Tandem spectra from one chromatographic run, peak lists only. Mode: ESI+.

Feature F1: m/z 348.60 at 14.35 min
'180.1000': 100
'123.0428': 79
'344.1462': 67
'123.0397': 63
'344.1541': 56
'165.0506': 51
'161.0958': 50
'147.0795': 40
'341.1396': 39
'283.0574': 39
'333.1896': 39
'314.1054': 38
'109.0626': 38
'147.0403': 38
'332.1577': 38
'342.1282': 37
'345.1575': 37
'107.0806': 36
'119.0471': 36
'345.1314': 36
'255.1318': 35
'181.0942': 35

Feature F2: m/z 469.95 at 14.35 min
'89.0580': 100
'133.0848': 95
'133.0880': 86
'177.1093': 31
'451.2479': 26
'177.1149': 25
'133.0913': 25
'450.2286': 19
'446.1834': 18
'445.1935': 17
'451.2390': 17
'444.1662': 16
'451.1883': 16
'436.1666': 16
'459.1734': 15
'465.2159': 15
'451.2539': 15
'460.1938': 15
'435.1615': 14
'465.2340': 14
'434.1722': 14
'313.0736': 14

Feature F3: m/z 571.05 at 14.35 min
'525.2867': 100
'526.2879': 21
'133.0848': 21
'89.0580': 15
'503.3072': 11
'503.3135': 10
'541.2661': 10
'177.1093': 8
'526.2718': 6
'527.2932': 6
'177.1056': 5
'520.3369': 5
'520.3273': 5
'520.3433': 4
'542.2628': 3
'520.3209': 3
'541.2367': 3
'504.3124': 3
'504.3187': 3
'557.2263': 3
'542.2529': 2
'543.2603': 2

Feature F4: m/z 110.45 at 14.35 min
'55.9339': 100
'58.0642': 94
'81.9356': 90
'72.9358': 41
'59.0720': 30
'57.9338': 30
'56.9400': 20
'56.9422': 16
'77.0372': 15
'91.0524': 14
'62.9278': 13
'51.0216': 11
'86.0955': 10
'59.9297': 9
'55.0533': 9
'79.0538': 9
'80.0493': 8
'65.0378': 8
'79.0513': 8
'71.9274': 7
'53.0377': 7
'79.9413': 7

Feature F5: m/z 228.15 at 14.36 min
'91.0537': 100
'105.0694': 95
'93.0689': 75
'119.0854': 72
'119.0823': 65
'77.0372': 56
'129.0683': 54
'117.0687': 53
'79.0513': 52
'143.0837': 52
'55.0533': 49
'79.0538': 49
'115.0526': 46
'131.0857': 45
'128.0606': 45
'161.0601': 45
'121.0653': 44
'55.0169': 42
'81.0674': 41
'121.0607': 41
'133.0638': 39
'135.0778': 39

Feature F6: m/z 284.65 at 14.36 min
'254.1259': 100
'271.1303': 59
'132.0648': 50
'268.1450': 47
'160.0568': 40
'268.1381': 30
'162.0916': 25
'199.0567': 22
'160.0710': 20
'162.0880': 19
'199.0646': 19
'199.0527': 18
'255.1318': 17
'174.0974': 17
'160.0675': 16
'123.0771': 16
'255.1251': 16
'129.0667': 16
'105.0694': 14
'138.0291': 14
'120.0787': 14
'188.0903': 14

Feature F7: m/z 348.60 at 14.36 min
'180.1000': 100
'180.0962': 56
'344.1410': 45
'344.1462': 44
'344.1566': 44
'123.0444': 36
'119.0471': 35
'330.1700': 31
'123.0412': 31
'345.1523': 30
'109.0626': 30
'345.1471': 29
'119.0839': 29
'121.0622': 29
'131.0825': 27
'257.1134': 26
'335.1631': 26
'346.1310': 26
'173.0930': 26
'215.1067': 26
'135.0794': 26
'333.1794': 25

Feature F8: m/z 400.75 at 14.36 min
'283.0551': 100
'283.0598': 89
'337.0704': 57
'273.1197': 53
'391.1434': 51
'337.0652': 50
'150.0878': 48
'382.1388': 48
'273.1266': 48
'375.1481': 47
'377.1548': 46
'380.1489': 45
'361.0963': 44
'387.1526': 44
'375.1835': 44
'374.1671': 43
'273.1151': 43
'159.0797': 43
'372.1846': 42
'386.1616': 40
'379.0712': 40
'398.1548': 40

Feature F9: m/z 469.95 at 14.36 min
'133.0848': 100
'89.0580': 94
'451.2569': 45
'177.1093': 34
'459.2095': 34
'451.2449': 31
'434.1810': 30
'431.1790': 29
'442.1654': 27
'435.1586': 26
'437.1611': 26
'437.1787': 24
'437.1376': 24
'450.2256': 24
'443.1904': 24
'451.2360': 23
'436.1813': 23
'438.1920': 22
'434.1664': 22
'457.1721': 22
'450.1869': 22
'439.1682': 21

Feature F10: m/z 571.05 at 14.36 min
'525.2867': 100
'89.0580': 22
'526.2911': 21
'133.0832': 21
'133.0864': 20
'526.2975': 17
'503.3009': 15
'541.2661': 13
'541.2563': 11
'525.2610': 9
'177.1130': 9
'177.1093': 9
'520.3273': 8
'520.3337': 8
'526.2686': 5
'520.3433': 5
'541.2432': 5
'504.3061': 5
'527.2900': 4
'525.2481': 4
'527.2997': 4
'221.1360': 3

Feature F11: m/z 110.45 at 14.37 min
'55.9339': 100
'81.9368': 91
'58.0642': 89
'72.9358': 44
'59.0731': 28
'57.9338': 23
'56.9411': 20
'77.0372': 17
'59.0688': 12
'65.0378': 11
'62.9290': 10
'62.9267': 10
'86.0942': 10
'71.9286': 10
'91.0537': 9
'59.9297': 9
'51.0216': 8
'80.0505': 8
'55.0533': 7
'79.0538': 7
'80.0480': 7
'60.9863': 6

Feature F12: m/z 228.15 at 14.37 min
'105.0680': 100
'91.0537': 91
'119.0824': 68
'93.0675': 54
'128.0591': 54
'129.0683': 54
'131.0841': 52
'117.0672': 52
'129.0651': 51
'119.0854': 51
'77.0384': 50
'79.0538': 49
'115.0541': 47
'115.0496': 47
'159.0779': 45
'55.0523': 45
'121.0653': 45
'121.0622': 43
'143.0820': 41
'119.0486': 41
'135.0794': 40
'145.1026': 40

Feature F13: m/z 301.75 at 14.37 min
'212.1192': 100
'212.1131': 78
'232.1146': 71
'105.0680': 71
'289.1507': 70
'119.0578': 64
'143.0820': 64
'199.1102': 61
'134.0600': 59
'134.0567': 58
'289.1579': 58
'260.1139': 53
'123.0786': 52
'300.1561': 51
'147.0760': 50
'199.0785': 49
'155.0838': 49
'161.0922': 48
'229.1192': 47
'236.0862': 47
'255.0668': 46
'263.1204': 46

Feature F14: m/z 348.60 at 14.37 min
'180.1000': 100
'180.0962': 97
'344.1436': 81
'344.1489': 79
'344.1619': 63
'333.1845': 60
'123.0412': 59
'328.1502': 57
'345.1575': 56
'159.0779': 54
'119.0854': 52
'185.0968': 51
'213.0874': 51
'216.1003': 50
'344.1384': 49
'332.1807': 48
'161.0922': 47
'109.0611': 46
'173.0930': 46
'299.1329': 45
'334.1821': 45
'336.1277': 45

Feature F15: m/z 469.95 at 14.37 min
'453.3439': 100
'453.3499': 64
'133.0848': 58
'89.0580': 56
'133.0816': 50
'435.3402': 44
'133.0880': 44
'435.3343': 43
'435.3255': 41
'89.0554': 37
'454.3458': 35
'451.2420': 30
'440.1750': 30
'453.3559': 29
'451.2330': 29
'454.3369': 28
'451.2509': 26
'453.3230': 26
'322.2464': 26
'434.1781': 25
'221.0964': 24
'446.2131': 24

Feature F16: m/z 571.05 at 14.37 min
'525.2900': 100
'525.2803': 89
'133.0864': 30
'89.0580': 25
'133.0816': 25
'503.3072': 24
'526.2879': 22
'525.2642': 21
'526.2975': 21
'526.2815': 19
'89.0607': 19
'503.2977': 18
'541.2531': 16
'177.1093': 15
'541.2628': 15
'525.2546': 12
'520.3337': 11
'541.2693': 10
'503.3198': 10
'520.3273': 10
'519.2263': 8
'525.3157': 8

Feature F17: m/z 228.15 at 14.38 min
'105.0694': 100
'105.0665': 94
'215.1129': 90
'91.0537': 79
'187.1211': 75
'215.1190': 74
'119.0854': 65
'129.0683': 63
'93.0689': 60
'215.1232': 60
'79.0525': 60
'128.0606': 57
'133.1010': 52
'93.0662': 50
'115.0526': 48
'143.0837': 46
'159.0832': 46
'77.0372': 44
'55.0533': 43
'81.0674': 43
'107.0487': 43
'145.0992': 42

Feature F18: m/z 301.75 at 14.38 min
'149.0714': 100
'232.1210': 84
'289.1602': 67
'212.1151': 66
'289.1483': 65
'290.1614': 64
'289.1531': 58
'138.0885': 54
'169.0953': 52
'105.0680': 52
'167.0804': 49
'232.1124': 48
'124.0743': 47
'212.1212': 46
'143.0854': 46
'133.0638': 45
'167.0841': 45
'300.1561': 44
'134.0616': 43
'119.0854': 42
'121.0637': 42
'169.1008': 42

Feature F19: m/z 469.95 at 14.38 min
'453.3469': 100
'453.3379': 71
'435.3314': 47
'453.3529': 45
'454.3458': 24
'322.2489': 20
'454.3369': 17
'209.1647': 17
'436.3338': 13
'114.0894': 11
'133.0832': 10
'89.0567': 9
'322.2590': 8
'89.0594': 8
'460.1848': 8
'451.2539': 8
'435.3109': 7
'449.1895': 7
'451.2449': 7
'436.3250': 7
'458.1843': 7
'461.1822': 6

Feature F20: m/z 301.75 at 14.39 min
'212.1172': 100
'81.0674': 57
'134.0567': 54
'119.0578': 51
'289.1531': 50
'213.1223': 50
'215.1129': 48
'232.1167': 48
'138.0934': 48
'195.0875': 46
'132.0648': 45
'124.0728': 44
'161.0904': 43
'159.0779': 43
'149.0697': 43
'157.0992': 42
'203.0819': 41
'233.1209': 39
'167.0823': 39
'300.1391': 38
'121.0607': 38
'105.0708': 38

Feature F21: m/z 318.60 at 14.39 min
'310.1543': 100
'212.1192': 86
'310.1469': 66
'119.0624': 63
'212.1151': 61
'312.1503': 58
'312.1577': 55
'182.0628': 47
'150.0913': 44
'182.0591': 43
'312.1999': 40
'312.1652': 39
'292.1401': 39
'119.0578': 39
'311.1441': 39
'211.0859': 39
'145.1009': 36
'227.1069': 35
'311.1540': 35
'135.0811': 35
'316.1889': 34
'134.0616': 34

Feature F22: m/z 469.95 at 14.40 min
'453.3409': 100
'435.3315': 50
'454.3488': 22
'322.2464': 21
'209.1627': 16
'453.3619': 14
'114.0894': 12
'436.3367': 11
'436.3455': 11
'435.3490': 10
'302.1978': 8
'302.1929': 6
'226.1918': 5
'228.1575': 5
'323.2477': 4
'322.2615': 4
'302.1856': 4
'89.0607': 4
'322.2666': 4
'89.0580': 4
'434.2395': 3
'227.1725': 3

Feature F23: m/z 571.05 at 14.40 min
'525.2804': 100
'525.2868': 59
'525.2707': 37
'515.2767': 37
'525.3029': 37
'515.2830': 34
'524.2737': 34
'515.2990': 33
'501.2338': 32
'517.2321': 32
'515.2894': 31
'501.2212': 31
'524.2641': 30
'501.2149': 30
'511.1834': 29
'533.1606': 29
'537.1846': 28
'540.1791': 27
'525.2610': 27
'133.0864': 27
'536.1829': 26
'515.1874': 26

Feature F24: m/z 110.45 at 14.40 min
'58.0642': 100
'55.9339': 97
'81.9356': 87
'72.9358': 85
'59.0720': 32
'57.9338': 22
'77.0372': 21
'56.9422': 21
'91.0551': 14
'71.9286': 13
'62.9267': 11
'91.0524': 10
'65.0356': 10
'55.0533': 9
'65.0401': 9
'51.0226': 9
'80.0480': 9
'59.9286': 8
'79.0538': 8
'59.9308': 8
'53.0377': 7
'67.9338': 7

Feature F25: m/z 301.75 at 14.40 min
'212.1151': 100
'212.1192': 86
'134.0583': 73
'105.0694': 60
'134.0551': 59
'134.0616': 56
'159.0762': 54
'119.0594': 50
'157.0992': 50
'289.1507': 48
'143.0837': 47
'232.1189': 47
'169.0972': 46
'119.0824': 44
'167.0841': 43
'289.1555': 43
'241.1194': 43
'300.1585': 42
'129.0699': 41
'189.0851': 41
'121.0638': 40
'119.0885': 40

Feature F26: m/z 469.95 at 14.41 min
'453.3439': 100
'435.3344': 50
'454.3488': 24
'322.2464': 19
'322.2515': 18
'114.0894': 15
'209.1648': 15
'436.3338': 10
'436.3397': 10
'454.3608': 9
'302.1953': 8
'226.1939': 6
'453.3170': 6
'434.2395': 5
'228.1597': 4
'454.3668': 4
'453.3679': 4
'434.2337': 4
'228.1660': 3
'340.2611': 3
'340.2508': 3
'340.2560': 3

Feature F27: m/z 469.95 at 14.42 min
'453.3438': 100
'435.3313': 53
'435.3372': 45
'322.2488': 25
'454.3488': 24
'454.3398': 18
'209.1647': 16
'114.0879': 13
'436.3396': 12
'436.3337': 12
'302.1953': 10
'226.1896': 7
'228.1575': 6
'340.2559': 5
'226.1960': 4
'453.3169': 4
'340.2636': 4
'227.1746': 4
'434.2394': 4
'455.3458': 4
'434.2336': 4
'323.2476': 4

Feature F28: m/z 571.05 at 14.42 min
'347.2132': 100
'347.2236': 86
'515.2766': 79
'515.2861': 74
'189.1237': 60
'525.1773': 54
'515.2606': 54
'512.2154': 51
'529.1840': 49
'523.2134': 45
'543.2341': 45
'532.2111': 43
'520.1992': 42
'545.2253': 41
'518.2477': 41
'512.1932': 41
'519.2422': 40
'525.1870': 39
'519.2518': 39
'516.1756': 39
'539.1874': 39
'550.1898': 39

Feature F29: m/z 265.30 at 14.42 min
'195.0914': 100
'105.0679': 80
'259.1479': 72
'119.0854': 56
'140.1052': 56
'260.1614': 52
'163.0707': 52
'213.0997': 51
'143.0820': 49
'255.1116': 49
'257.0864': 46
'213.0956': 44
'145.0992': 44
'213.1038': 44
'170.0807': 43
'98.0557': 43
'260.1682': 42
'259.1570': 42
'157.0992': 41
'131.0857': 41
'259.1389': 40
'91.0551': 39

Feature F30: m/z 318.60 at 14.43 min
'310.1493': 100
'212.1171': 81
'310.1542': 81
'310.1592': 69
'308.1646': 60
'161.0940': 39
'171.1149': 38
'310.1641': 38
'316.1964': 38
'310.1765': 38
'267.1298': 37
'211.1062': 36
'119.0593': 36
'313.1357': 35
'159.0779': 34
'311.1638': 34
'119.0823': 33
'316.1739': 33
'311.1588': 33
'134.0583': 33
'315.1363': 33
'310.1691': 32

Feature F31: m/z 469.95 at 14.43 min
'453.3438': 100
'435.3313': 49
'322.2463': 22
'454.3428': 21
'454.3488': 18
'209.1627': 13
'436.3337': 10
'114.0894': 10
'436.3396': 9
'302.1953': 9
'302.2001': 9
'436.3249': 9
'228.1596': 6
'322.2614': 5
'226.1896': 5
'226.1938': 5
'434.2394': 5
'340.2533': 4
'226.1981': 4
'434.2336': 4
'435.3079': 4
'340.2636': 3

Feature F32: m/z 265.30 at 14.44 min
'213.0997': 100
'259.1479': 99
'195.0894': 77
'163.0707': 74
'105.0665': 72
'144.0779': 67
'131.0841': 62
'259.1524': 62
'257.0909': 62
'211.0858': 61
'119.0854': 57
'129.0666': 55
'128.0606': 53
'155.0856': 51
'260.1636': 51
'141.0673': 50
'98.0557': 50
'116.0683': 49
'145.0992': 48
'163.0743': 47
'257.1246': 47
'119.0823': 46

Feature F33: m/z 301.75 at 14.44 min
'212.1212': 100
'212.1150': 97
'134.0583': 65
'133.0637': 57
'119.0593': 52
'131.0857': 49
'156.0854': 48
'173.0929': 47
'81.0686': 46
'105.0665': 45
'119.0624': 44
'174.0899': 44
'298.1479': 44
'156.0890': 42
'189.0947': 42
'195.1149': 41
'299.1353': 41
'157.0991': 40
'298.1357': 39
'300.1608': 39
'107.0472': 38
'261.1088': 38

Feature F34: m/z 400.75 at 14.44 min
'398.1575': 100
'393.1366': 82
'386.1615': 80
'398.1967': 71
'393.1505': 71
'375.1806': 69
'378.2024': 62
'384.1694': 62
'387.1470': 61
'374.1589': 61
'391.1766': 59
'393.1450': 59
'398.1490': 58
'391.1516': 57
'389.1938': 57
'372.1981': 56
'388.1697': 56
'393.1561': 54
'393.1283': 54
'381.1541': 52
'378.1505': 52
'386.1974': 52

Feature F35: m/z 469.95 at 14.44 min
'453.3438': 100
'435.3313': 60
'435.3401': 40
'454.3457': 28
'322.2488': 24
'322.2538': 21
'322.2438': 20
'209.1667': 19
'209.1627': 19
'114.0894': 15
'302.1977': 15
'302.1928': 12
'436.3395': 12
'436.3307': 11
'434.2394': 9
'438.2360': 8
'228.1596': 8
'436.3248': 8
'436.3483': 7
'226.1896': 7
'436.2017': 6
'434.2218': 6

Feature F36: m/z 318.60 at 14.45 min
'310.1566': 100
'310.1616': 85
'310.1517': 76
'212.1212': 54
'212.1171': 51
'310.1443': 51
'119.0578': 44
'212.1130': 41
'312.1601': 38
'210.0977': 37
'311.1613': 36
'310.1690': 34
'192.0891': 33
'311.1687': 31
'254.1169': 31
'213.1263': 30
'310.1789': 30
'236.1099': 30
'134.0583': 30
'311.1538': 29
'134.0550': 29
'192.0852': 28

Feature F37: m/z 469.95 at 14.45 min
'453.3438': 100
'453.3497': 84
'435.3371': 56
'435.3313': 52
'435.3225': 45
'322.2513': 35
'454.3487': 34
'435.3459': 29
'209.1647': 26
'454.3397': 23
'322.2438': 21
'454.1602': 16
'452.1698': 15
'454.3577': 15
'436.3365': 15
'466.1791': 15
'461.1760': 15
'464.2140': 14
'445.1578': 14
'302.2001': 14
'434.1750': 14
'438.1537': 14

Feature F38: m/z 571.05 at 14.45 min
'525.1901': 100
'539.2559': 86
'541.1941': 78
'526.1815': 77
'513.1976': 68
'555.1403': 68
'542.2332': 67
'522.2183': 67
'528.2349': 67
'535.2274': 66
'535.1981': 65
'527.1835': 65
'517.1967': 64
'529.1871': 63
'521.1184': 62
'532.2726': 62
'549.1990': 62
'516.2075': 60
'515.2000': 60
'538.2196': 59
'535.2079': 58
'515.1936': 57

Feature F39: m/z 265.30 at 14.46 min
'105.0679': 100
'116.0698': 93
'260.1636': 93
'259.1501': 85
'162.0647': 83
'144.0779': 82
'143.0820': 81
'162.0701': 76
'162.0612': 74
'119.0838': 72
'213.1038': 71
'173.0929': 70
'91.0524': 69
'98.0571': 68
'144.0829': 65
'155.0856': 61
'213.0956': 61
'147.0777': 60
'172.0933': 59
'157.0991': 59
'171.0763': 58
'163.0707': 56

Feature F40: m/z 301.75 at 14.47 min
'196.0967': 100
'212.1171': 86
'178.0840': 78
'196.1006': 74
'212.1232': 60
'134.0567': 52
'144.0813': 50
'119.0578': 40
'196.0849': 39
'254.1236': 38
'119.0609': 37
'292.1472': 36
'254.1147': 36
'159.1115': 35
'227.1153': 35
'212.1069': 35
'105.0679': 34
'121.0637': 34
'147.0794': 32
'121.0606': 32
'131.0873': 32
'131.0841': 31

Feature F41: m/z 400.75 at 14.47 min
'273.1266': 100
'273.1219': 97
'273.1150': 46
'391.1572': 45
'385.1607': 42
'391.1683': 41
'383.1960': 40
'374.1969': 40
'384.1887': 40
'397.1692': 40
'390.1333': 39
'385.1662': 39
'391.1350': 38
'397.1748': 38
'399.2031': 38
'382.1716': 38
'342.1904': 38
'375.1970': 38
'375.1671': 38
'391.1822': 36
'398.1911': 36
'393.1394': 36

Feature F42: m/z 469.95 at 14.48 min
'318.1941': 100
'435.2141': 23
'465.1976': 20
'457.1780': 19
'465.2067': 19
'319.1966': 18
'434.1779': 18
'453.3467': 18
'435.1526': 18
'454.2440': 17
'453.3348': 17
'449.1954': 17
'450.2106': 16
'455.2019': 16
'439.1593': 16
'454.1721': 16
'464.1353': 16
'443.1666': 15
'456.1999': 15
'458.2172': 15
'436.1812': 15
'451.1852': 15

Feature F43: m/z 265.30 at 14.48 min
'162.0665': 100
'145.0383': 43
'263.1385': 41
'263.1453': 33
'257.1246': 31
'105.0665': 27
'242.1035': 26
'245.1274': 21
'245.1340': 21
'260.1613': 21
'162.0737': 21
'105.0694': 20
'260.1681': 20
'257.1313': 18
'163.0671': 17
'133.0993': 16
'136.0716': 16
'199.1101': 16
'257.1359': 16
'129.0698': 16
'213.0976': 16
'259.1479': 16

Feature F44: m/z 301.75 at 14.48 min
'196.0947': 100
'212.1171': 83
'212.1130': 78
'178.0821': 61
'134.0566': 56
'146.0596': 52
'296.2286': 52
'296.2334': 47
'236.1163': 47
'146.0562': 46
'119.0578': 44
'119.0609': 43
'156.0872': 43
'178.0859': 41
'254.1281': 41
'292.1400': 41
'254.1191': 41
'157.0991': 38
'121.0652': 36
'178.0915': 34
'143.0803': 34
'156.0837': 33

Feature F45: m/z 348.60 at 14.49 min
'149.0713': 100
'149.0679': 99
'212.0373': 67
'337.2094': 66
'116.1046': 62
'327.1235': 35
'340.1626': 30
'327.1285': 30
'226.0502': 28
'340.1522': 25
'327.1158': 25
'226.0544': 23
'213.0873': 21
'327.1107': 21
'329.1427': 21
'344.1071': 21
'137.0576': 21
'123.0801': 20
'338.2156': 20
'161.0939': 20
'135.0794': 19
'331.1630': 19

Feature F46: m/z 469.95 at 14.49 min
'318.1915': 100
'435.2141': 40
'319.1940': 24
'434.3037': 20
'434.3095': 19
'435.2228': 19
'465.2339': 17
'319.2015': 16
'446.2010': 15
'438.2359': 15
'453.3407': 15
'435.2287': 15
'318.1765': 15
'450.1778': 14
'465.2187': 14
'318.2065': 14
'450.1927': 14
'434.3212': 14
'441.2034': 14
'459.1883': 13
'433.1839': 13
'449.1834': 13

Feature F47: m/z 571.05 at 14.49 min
'133.0847': 100
'89.0580': 61
'133.0880': 54
'177.1092': 53
'549.1858': 49
'559.2196': 49
'539.2395': 47
'521.2017': 46
'543.2012': 45
'523.1779': 45
'516.2361': 45
'555.2296': 44
'540.2081': 42
'546.2485': 39
'533.1896': 39
'521.2145': 39
'517.1775': 39
'532.1624': 38
'514.2221': 38
'527.2415': 38
'556.1827': 38
'519.2068': 37

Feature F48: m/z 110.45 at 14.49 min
'58.0642': 100
'55.9328': 91
'81.9368': 89
'72.9358': 43
'77.0372': 39
'59.0709': 26
'57.9338': 24
'56.9400': 18
'51.0236': 15
'51.0216': 13
'91.0524': 12
'71.9285': 12
'79.0525': 11
'55.0533': 10
'62.9267': 10
'65.0367': 10
'59.9286': 10
'80.0480': 9
'67.0526': 8
'62.9300': 8
'53.9371': 7
'70.0643': 7

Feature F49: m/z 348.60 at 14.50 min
'337.2069': 100
'116.1061': 90
'337.2146': 88
'149.0696': 74
'212.0373': 42
'212.0332': 40
'338.2079': 24
'56.0484': 24
'327.1209': 23
'327.1260': 22
'72.0798': 18
'327.1158': 17
'319.1990': 17
'260.1251': 16
'319.2066': 16
'218.1192': 15
'338.2182': 15
'340.1548': 15
'98.0960': 14
'112.1096': 13
'338.2001': 13
'74.0587': 12

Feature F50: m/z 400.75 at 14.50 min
'133.0847': 100
'113.0570': 96
'89.0580': 89
'385.1606': 89
'385.1552': 82
'385.1662': 75
'273.1196': 75
'386.1587': 72
'386.1945': 71
'273.1289': 68
'388.1946': 67
'385.1744': 66
'133.0815': 63
'388.1863': 62
'385.1799': 61
'385.1496': 56
'387.1773': 56
'391.1794': 56
'391.1849': 54
'59.0472': 54
'391.1655': 53
'397.1524': 52

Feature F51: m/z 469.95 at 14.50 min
'318.1890': 100
'434.3095': 51
'435.2199': 48
'434.3037': 35
'435.2082': 31
'436.2221': 23
'435.2316': 22
'436.2163': 20
'436.2310': 19
'319.1965': 17
'319.1890': 15
'433.1985': 15
'449.2043': 14
'437.2167': 14
'318.2065': 14
'446.1447': 14
'455.1869': 13
'448.1426': 13
'450.1807': 13
'439.1798': 13
'451.1911': 13
'449.1834': 13

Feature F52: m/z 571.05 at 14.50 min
'133.0847': 100
'89.0580': 83
'133.0880': 61
'177.1148': 47
'556.2755': 39
'567.1757': 38
'552.2068': 36
'514.2030': 33
'519.1909': 31
'521.1921': 31
'514.2603': 31
'554.2475': 31
'526.1846': 29
'512.1486': 29
'522.1829': 29
'548.2650': 29
'532.2628': 28
'527.1899': 28
'554.2640': 27
'551.2143': 27
'536.2542': 27
'513.1307': 27

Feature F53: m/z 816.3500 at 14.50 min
'715.2709': 100
'715.2784': 84
'645.2865': 59
'645.2687': 56
'645.2758': 51
'645.2615': 49
'715.2971': 49
'709.2498': 39
'716.2737': 39
'645.3043': 38
'716.3000': 36
'731.2413': 34
'715.3084': 31
'731.2488': 31
'645.2544': 31
'709.2648': 30
'668.2942': 30
'668.2289': 30
'715.2484': 29
'700.2122': 29
'725.2402': 28
'653.2889': 28

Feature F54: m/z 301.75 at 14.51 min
'212.1131': 100
'196.0928': 86
'212.1212': 82
'296.2360': 80
'296.2312': 78
'196.0967': 70
'134.0600': 64
'178.0822': 64
'119.0594': 60
'296.2239': 57
'292.1473': 53
'146.0580': 49
'105.0665': 44
'296.2433': 43
'156.0838': 42
'121.0622': 41
'94.0615': 41
'211.1062': 41
'236.1121': 40
'241.1172': 39
'254.1237': 39
'98.0585': 38

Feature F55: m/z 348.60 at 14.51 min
'337.2096': 100
'116.1061': 76
'149.0680': 35
'212.0354': 21
'338.2132': 17
'72.0775': 16
'56.0484': 15
'337.2251': 13
'72.0799': 13
'260.1252': 13
'319.2017': 13
'74.0587': 13
'319.1967': 12
'327.1287': 11
'98.0947': 11
'338.2054': 10
'218.1172': 10
'98.0919': 10
'340.1575': 9
'338.2235': 8
'327.1185': 8
'319.2092': 7

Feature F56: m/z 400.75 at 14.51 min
'113.0571': 100
'89.0594': 96
'113.0600': 87
'133.0832': 76
'133.0864': 65
'385.1664': 53
'385.1608': 51
'385.1553': 47
'375.1889': 44
'133.0897': 42
'342.1931': 42
'385.1801': 42
'381.1377': 41
'273.1151': 41
'121.0638': 39
'273.1220': 38
'389.1912': 38
'103.0729': 37
'375.1508': 36
'395.2161': 36
'385.1718': 35
'386.1534': 35

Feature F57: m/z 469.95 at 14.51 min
'435.2172': 100
'435.2113': 80
'318.1917': 70
'434.3039': 64
'318.1867': 55
'318.1967': 49
'434.3156': 47
'435.2348': 32
'436.2224': 29
'451.1973': 23
'435.1938': 23
'436.2165': 21
'434.2951': 21
'438.2332': 18
'451.2092': 18
'451.1823': 17
'468.2033': 17
'435.1879': 17
'467.2378': 17
'462.1717': 16
'437.2228': 15
'435.1791': 15

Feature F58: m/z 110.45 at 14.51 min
'58.0642': 100
'55.9328': 91
'81.9368': 78
'72.9358': 60
'59.0731': 27
'57.9338': 27
'77.0372': 24
'56.9411': 18
'79.0538': 13
'51.0216': 13
'91.0538': 12
'91.0511': 11
'65.0378': 11
'59.9286': 11
'62.9267': 11
'55.0533': 10
'71.9286': 9
'67.0515': 8
'80.0468': 8
'67.0538': 7
'67.9338': 6
'60.9852': 6

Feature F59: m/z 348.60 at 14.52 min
'337.2096': 100
'116.1061': 82
'338.2184': 21
'149.0697': 19
'72.0799': 18
'56.0484': 16
'98.0947': 16
'319.1992': 16
'74.0599': 13
'338.2080': 12
'72.0775': 12
'319.1942': 11
'212.0333': 11
'212.0374': 9
'218.1130': 9
'218.1192': 9
'260.1275': 9
'327.1185': 8
'260.1207': 7
'327.1236': 7
'74.0551': 6
'160.1101': 5

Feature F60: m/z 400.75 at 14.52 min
'89.0580': 100
'133.0832': 93
'113.0600': 86
'113.0571': 82
'273.1244': 42
'181.0470': 34
'273.1197': 33
'385.1608': 31
'359.0956': 31
'273.1128': 30
'386.1616': 30
'395.2356': 30
'387.1444': 30
'395.2105': 29
'390.1861': 28
'395.2216': 28
'376.1821': 28
'375.1291': 27
'203.1059': 26
'395.2272': 26
'385.1746': 26
'59.0483': 26

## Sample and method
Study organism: Water
Method: in-house method, reversed-phase LC-HRMS
Material: river water passive sampler extract
